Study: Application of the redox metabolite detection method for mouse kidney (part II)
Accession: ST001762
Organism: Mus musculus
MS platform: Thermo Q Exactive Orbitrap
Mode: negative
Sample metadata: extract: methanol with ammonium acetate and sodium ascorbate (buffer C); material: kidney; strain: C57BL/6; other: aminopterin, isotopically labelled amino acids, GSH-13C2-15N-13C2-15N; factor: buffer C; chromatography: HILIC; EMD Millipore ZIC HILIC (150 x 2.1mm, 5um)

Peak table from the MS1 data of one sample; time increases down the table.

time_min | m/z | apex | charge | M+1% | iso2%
3.02 | 125.036 | 5.6e5 | - | - | -
3.02 | 102.020 | 2.7e5 | - | - | -
3.02 | 417.120 | 2.6e5 | 1 | 21 | -
3.02 | 231.044 | 2.0e5 | - | - | -
3.02 | 244.028 | 1.2e5 | - | - | -
3.02 | 235.109 | 1.1e5 | - | - | -
3.02 | 245.093 | 9.9e4 | - | - | -
3.02 | 232.925 | 9.8e4 | - | - | -
3.02 | 197.987 | 8.3e4 | - | - | -
3.02 | 240.028 | 8.2e4 | - | - | -
3.02 | 125.024 | 7.9e4 | - | - | -
3.05 | 201.113 | 7.1e5 | 1 | 11 | -
3.05 | 188.093 | 6.2e5 | - | - | -
3.05 | 287.041 | 2.6e5 | - | - | -
3.05 | 187.035 | 1.2e5 | - | - | -
3.05 | 273.091 | 1.1e5 | - | - | -
3.05 | 215.067 | 1.0e5 | - | - | -
3.05 | 324.051 | 7.6e4 | - | - | -
3.07 | 262.058 | 1.6e5 | - | - | -
3.07 | 197.057 | 1.6e5 | - | - | -
3.07 | 116.035 | 1.0e5 | - | - | -
3.07 | 141.019 | 9.3e4 | - | - | -
3.07 | 188.035 | 8.2e4 | - | - | -
3.07 | 99.045 | 8.0e4 | - | - | -
3.07 | 746.515 | 7.2e4 | - | - | -
3.10 | 288.055 | 9.6e4 | - | - | -
3.12 | 100.040 | 5.1e5 | - | - | -
3.12 | 286.039 | 4.0e5 | - | - | -
3.12 | 98.025 | 1.0e5 | - | - | -
3.12 | 172.007 | 9.6e4 | - | - | -
3.12 | 72.009 | 8.8e4 | - | - | -
3.12 | 128.018 | 8.2e4 | - | - | -
3.14 | 409.093 | 1.0e5 | 1 | 9 | -
3.14 | 161.046 | 4.6e5 | - | - | -
3.14 | 304.050 | 4.5e5 | 1 | 14 | -
3.14 | 154.015 | 3.5e5 | - | - | -
3.14 | 243.135 | 8.7e4 | - | - | -
3.14 | 212.057 | 8.4e4 | - | - | -
3.14 | 316.068 | 7.4e4 | - | - | -
3.17 | 205.035 | 3.9e5 | - | - | -
